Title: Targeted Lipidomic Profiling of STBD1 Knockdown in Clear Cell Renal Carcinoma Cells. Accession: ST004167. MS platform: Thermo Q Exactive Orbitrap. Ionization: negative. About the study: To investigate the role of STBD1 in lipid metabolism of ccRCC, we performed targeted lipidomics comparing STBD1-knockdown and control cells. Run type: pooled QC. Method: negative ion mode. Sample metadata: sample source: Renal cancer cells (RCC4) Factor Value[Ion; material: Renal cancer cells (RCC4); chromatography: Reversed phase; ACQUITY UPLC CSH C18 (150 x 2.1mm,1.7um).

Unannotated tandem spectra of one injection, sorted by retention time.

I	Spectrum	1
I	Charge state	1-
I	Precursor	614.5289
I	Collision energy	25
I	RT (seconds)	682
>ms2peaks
85.9803 353; 97.4750 1000; 97.4818 679; 103.9151 299; 196.4546 326
262.4161 326; 582.2034 366

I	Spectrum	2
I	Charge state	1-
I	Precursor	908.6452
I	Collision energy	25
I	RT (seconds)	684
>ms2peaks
80.9148 104; 112.9843 1000; 251.2992 53; 410.7956 45; 497.9140 57

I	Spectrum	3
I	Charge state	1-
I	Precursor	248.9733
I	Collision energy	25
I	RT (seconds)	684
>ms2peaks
112.9843 14; 248.9730 1000

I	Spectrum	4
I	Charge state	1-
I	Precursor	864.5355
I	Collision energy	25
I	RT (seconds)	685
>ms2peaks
118.0398 60; 281.2487 912; 309.2798 887; 332.7348 68; 333.2792 81
336.0240 73; 340.8957 76; 425.3973 69; 461.8723 79; 464.3139 136
728.5613 1000; 772.8473 74; 796.5589 157

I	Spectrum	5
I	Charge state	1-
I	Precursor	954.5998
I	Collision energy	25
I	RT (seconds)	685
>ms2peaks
100.9318 65; 112.9843 1000; 115.9191 156; 130.1535 37; 158.9745 130
180.9722 58; 230.8568 36; 645.5917 40; 724.1143 37

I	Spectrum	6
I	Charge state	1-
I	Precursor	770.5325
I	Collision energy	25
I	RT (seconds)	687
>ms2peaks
137.0725 36; 190.1902 36; 230.0935 32; 248.2049 34; 255.2330 1000
255.2596 55; 281.2489 141; 283.2650 174; 307.2634 324; 309.2799 45
416.0427 36; 464.3174 90; 480.3043 51; 563.8815 44; 702.5456 354

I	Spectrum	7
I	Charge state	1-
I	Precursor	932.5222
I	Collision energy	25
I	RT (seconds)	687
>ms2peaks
80.9525 98; 100.8505 60; 112.9843 325; 158.9765 63; 281.2482 990
309.2807 357; 464.3148 126; 544.0591 64; 607.1797 73; 676.7610 75
687.3372 60; 728.5588 1000; 796.5615 193; 826.1049 63; 896.6522 65

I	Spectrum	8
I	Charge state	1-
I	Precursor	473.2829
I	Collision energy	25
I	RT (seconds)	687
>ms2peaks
119.9269 32; 163.0492 43; 188.8314 43; 296.9349 36; 461.7576 40
465.5373 43; 473.2818 1000

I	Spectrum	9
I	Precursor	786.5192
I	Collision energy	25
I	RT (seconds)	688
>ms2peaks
97.0025 44; 111.0792 34; 118.8448 35; 154.8422 41; 281.2489 1000
309.2792 135; 339.2066 48; 418.2712 44; 728.5592 242; 786.5209 267

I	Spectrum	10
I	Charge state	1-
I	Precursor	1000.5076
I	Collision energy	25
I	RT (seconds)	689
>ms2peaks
112.9843 737; 150.1745 109; 158.9752 124; 171.9216 97; 180.9721 108
270.0229 136; 279.9070 103; 281.2489 1000; 452.3676 97; 551.3131 118
572.4572 107; 728.5610 976; 796.5494 246; 988.7977 121

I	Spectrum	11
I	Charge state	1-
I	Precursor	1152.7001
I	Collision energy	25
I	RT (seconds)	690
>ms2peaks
101.0231 33; 112.9843 1000; 113.0233 28; 128.9843 22; 129.8907 24
179.0557 30; 180.9723 73; 194.9568 26; 215.9412 25; 250.8365 25
257.0810 22; 360.0194 28; 734.4344 30; 908.3981 27; 970.7195 119

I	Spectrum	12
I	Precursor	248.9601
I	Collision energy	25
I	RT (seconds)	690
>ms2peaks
112.9843 1000

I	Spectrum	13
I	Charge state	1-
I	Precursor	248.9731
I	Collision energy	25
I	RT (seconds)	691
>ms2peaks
112.9845 12; 248.9731 1000

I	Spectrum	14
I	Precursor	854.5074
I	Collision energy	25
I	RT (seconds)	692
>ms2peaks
101.0232 201; 102.9554 120; 233.1704 88; 281.2491 1000; 609.1514 110
646.6135 337; 658.7657 100; 728.5591 323; 786.5141 646; 808.6653 239

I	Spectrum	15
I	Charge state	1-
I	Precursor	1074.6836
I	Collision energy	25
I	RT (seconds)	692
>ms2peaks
96.9689 84; 102.9556 1000; 154.9721 87; 168.2111 89; 189.0190 80
215.1197 77; 387.4624 86; 517.9816 100; 601.3592 93; 652.9014 87
927.2875 113

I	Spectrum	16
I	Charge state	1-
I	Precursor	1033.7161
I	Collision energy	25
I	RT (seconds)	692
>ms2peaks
126.9168 806; 137.1481 810; 381.9582 774; 556.1678 792; 742.0553 1000

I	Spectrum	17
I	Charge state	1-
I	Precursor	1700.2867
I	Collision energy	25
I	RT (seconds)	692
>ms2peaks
84.7850 181; 97.4787 288; 124.3546 150; 128.7576 166; 208.3538 147
281.2481 1000; 282.2523 284; 298.0833 155; 412.2540 152; 580.5839 338
728.5593 502; 729.5629 299; 749.0971 154; 873.6731 154

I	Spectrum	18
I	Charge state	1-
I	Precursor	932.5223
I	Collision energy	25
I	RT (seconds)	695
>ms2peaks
80.9523 56; 112.9841 302; 123.0559 38; 140.0112 46; 204.0269 42
281.2485 1000; 309.2793 49; 309.9492 45; 376.0845 49; 426.4851 47
446.3049 60; 464.3116 90; 554.1904 43; 632.5826 44; 728.5610 702
746.2338 53; 796.5523 89; 910.3712 44

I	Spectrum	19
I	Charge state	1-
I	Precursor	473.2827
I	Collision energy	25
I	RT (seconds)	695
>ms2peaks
189.1784 23; 213.8131 28; 339.3028 25; 473.2818 1000

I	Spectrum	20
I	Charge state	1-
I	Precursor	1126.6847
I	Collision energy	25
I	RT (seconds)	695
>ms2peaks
80.1055 99; 112.9843 1000; 180.7937 85; 180.9720 129; 197.9382 90
828.9720 109; 890.7850 123; 944.7034 198; 1021.1576 116

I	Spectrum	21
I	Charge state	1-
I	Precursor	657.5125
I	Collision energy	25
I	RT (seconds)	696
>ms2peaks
208.2072 212; 255.2329 1000; 300.7090 262; 350.2606 228; 560.5264 234

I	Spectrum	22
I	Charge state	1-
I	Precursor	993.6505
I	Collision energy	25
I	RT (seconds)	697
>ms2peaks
112.9843 1000; 180.9725 82; 797.6490 96; 954.5677 27

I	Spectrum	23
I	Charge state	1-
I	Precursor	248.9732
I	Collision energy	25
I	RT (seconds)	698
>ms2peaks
112.9843 14; 248.9731 1000

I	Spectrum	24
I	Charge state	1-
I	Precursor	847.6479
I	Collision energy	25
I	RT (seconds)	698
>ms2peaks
168.0424 189; 279.2821 46; 336.9375 44; 744.3164 48; 797.5111 73
797.6531 1000

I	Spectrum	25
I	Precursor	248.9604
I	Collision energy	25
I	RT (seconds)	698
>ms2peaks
112.9844 1000

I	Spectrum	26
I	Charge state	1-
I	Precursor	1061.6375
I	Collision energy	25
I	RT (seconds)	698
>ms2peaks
102.9554 30; 112.9843 1000; 168.8003 28; 180.9719 78; 248.9609 64

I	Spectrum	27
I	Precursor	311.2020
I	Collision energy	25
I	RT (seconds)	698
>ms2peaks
110.8962 39; 146.9609 59; 149.0964 204; 174.9554 520; 301.7043 46
311.1995 1000

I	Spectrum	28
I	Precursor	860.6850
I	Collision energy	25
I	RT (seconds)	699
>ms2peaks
76.8919 25; 78.9571 40; 88.9593 35; 112.9844 236; 168.0422 106
170.0217 26; 227.2026 51; 255.2327 406; 281.2481 68; 283.2642 401
309.2799 1000; 332.3803 29; 337.3121 242; 365.3413 52; 371.8695 27
455.0081 27; 508.3419 76; 800.6296 573

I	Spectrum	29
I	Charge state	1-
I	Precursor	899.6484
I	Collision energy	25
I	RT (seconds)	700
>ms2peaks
112.9843 1000; 149.0419 37; 265.7335 39; 594.5407 43; 643.4457 49
771.6353 138; 886.3911 42

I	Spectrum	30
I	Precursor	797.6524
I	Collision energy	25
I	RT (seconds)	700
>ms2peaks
78.9568 167; 85.0223 31; 168.0424 340; 241.2173 40; 281.2485 325
282.2517 179; 288.2918 115; 381.1596 29; 580.5522 90; 729.5607 173
797.6550 1000

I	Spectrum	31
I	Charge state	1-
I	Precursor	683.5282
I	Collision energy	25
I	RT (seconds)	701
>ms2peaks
168.9133 654; 281.2478 1000; 425.2051 741; 505.3180 927

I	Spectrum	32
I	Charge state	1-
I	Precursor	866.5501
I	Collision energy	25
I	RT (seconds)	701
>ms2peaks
108.9347 35; 112.9839 76; 152.9951 117; 217.8082 32; 281.2195 66
281.2485 1000; 304.3407 35; 308.0938 33; 309.2797 72; 339.3266 161
399.8095 38; 466.3296 85; 475.3185 82; 478.7567 32; 544.2660 56
602.3446 83; 730.5756 557; 743.9542 35; 798.5642 54

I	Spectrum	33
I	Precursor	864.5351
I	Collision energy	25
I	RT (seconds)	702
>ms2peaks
86.8950 133; 87.9167 124; 104.9943 128; 121.1236 129; 281.2487 1000
357.7682 130; 472.3618 132; 580.5463 395; 680.0308 111; 728.5630 625

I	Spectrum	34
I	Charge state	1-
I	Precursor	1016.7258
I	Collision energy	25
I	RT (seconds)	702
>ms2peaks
87.0064 96; 89.0228 402; 93.0827 76; 101.0230 523; 113.0231 391
113.1370 80; 119.0337 145; 131.0340 109; 143.0339 169; 147.1362 75
161.0449 188; 174.9558 153; 179.0550 322; 282.7500 78; 419.5141 99
646.6139 300; 790.6550 125; 808.0281 104; 808.6743 188; 970.7211 1000

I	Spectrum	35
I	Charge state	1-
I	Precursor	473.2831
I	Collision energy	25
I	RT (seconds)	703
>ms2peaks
229.9861 41; 235.8458 43; 266.7880 34; 424.1493 38; 473.2824 1000

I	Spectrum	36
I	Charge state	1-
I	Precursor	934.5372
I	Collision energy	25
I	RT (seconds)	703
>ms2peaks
112.9845 574; 130.9774 101; 152.9948 113; 281.2486 1000; 293.7520 102
339.3277 122; 509.1699 111; 517.0817 110; 602.3383 135; 679.0562 111
730.5775 876; 798.5524 107; 866.5812 567

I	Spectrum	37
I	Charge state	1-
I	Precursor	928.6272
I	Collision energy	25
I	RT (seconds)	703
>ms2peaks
112.9844 1000; 178.8324 45; 273.8456 45; 646.6332 45; 810.6888 58
860.5280 93

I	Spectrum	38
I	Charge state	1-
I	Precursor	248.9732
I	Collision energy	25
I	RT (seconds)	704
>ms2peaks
112.9843 15; 248.9731 1000

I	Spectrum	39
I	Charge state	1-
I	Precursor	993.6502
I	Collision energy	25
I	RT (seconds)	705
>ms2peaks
84.9985 39; 102.9550 59; 112.9843 1000; 180.9725 98; 335.2795 59
617.4287 50; 797.6516 161; 825.1614 51

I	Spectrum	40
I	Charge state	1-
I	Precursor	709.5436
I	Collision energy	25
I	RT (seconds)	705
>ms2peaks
281.2473 1000; 309.2686 630; 329.0942 633; 639.1547 699

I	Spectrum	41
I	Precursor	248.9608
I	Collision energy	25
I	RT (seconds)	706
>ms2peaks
112.9843 1000

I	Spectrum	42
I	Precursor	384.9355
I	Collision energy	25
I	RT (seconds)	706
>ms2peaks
102.0295 47; 112.3156 49; 112.9844 1000; 180.9725 70

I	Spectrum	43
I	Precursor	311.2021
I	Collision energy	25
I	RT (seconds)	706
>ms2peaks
77.0207 36; 108.9442 43; 146.9606 51; 149.0965 153; 155.1381 36
174.9555 549; 260.0377 36; 311.1996 1000

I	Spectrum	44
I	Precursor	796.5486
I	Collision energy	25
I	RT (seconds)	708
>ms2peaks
147.0226 86; 150.8478 78; 179.8382 95; 281.2486 1000; 305.2510 124
432.3691 91; 450.9759 88; 480.3181 91; 553.2360 102; 582.8211 104
634.6117 187; 728.5569 362

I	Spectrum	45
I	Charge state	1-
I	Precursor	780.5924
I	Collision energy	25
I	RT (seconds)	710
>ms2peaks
81.0961 174; 147.1628 193; 147.8612 164; 333.2819 1000; 335.2962 279
361.3109 724; 399.1854 148; 580.5573 643; 605.1265 203; 780.5896 345

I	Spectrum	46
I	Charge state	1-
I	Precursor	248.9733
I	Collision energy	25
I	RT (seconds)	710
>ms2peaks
112.9843 18; 248.9731 1000

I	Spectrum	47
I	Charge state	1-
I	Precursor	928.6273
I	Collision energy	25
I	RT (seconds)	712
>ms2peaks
88.0267 59; 112.9843 1000; 121.9178 60; 643.3152 58; 700.4141 67
754.0425 59

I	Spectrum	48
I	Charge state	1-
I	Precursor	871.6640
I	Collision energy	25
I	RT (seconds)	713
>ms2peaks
152.9953 1000; 169.9579 387; 171.1048 351; 242.0709 442; 323.8908 364
329.0695 416; 365.3416 785; 501.9452 447; 784.5908 789

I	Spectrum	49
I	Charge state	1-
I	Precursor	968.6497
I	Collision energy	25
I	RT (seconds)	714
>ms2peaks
99.9241 29; 100.9323 324; 112.9840 26; 115.9194 1000; 116.9272 18
156.9802 10; 158.9746 801; 160.8920 16; 527.0289 10; 767.8824 10

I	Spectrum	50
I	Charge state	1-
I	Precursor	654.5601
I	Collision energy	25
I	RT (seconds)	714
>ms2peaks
97.4786 1000; 379.5369 499; 428.8100 481

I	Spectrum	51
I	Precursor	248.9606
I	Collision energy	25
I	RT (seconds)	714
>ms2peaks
112.9844 1000
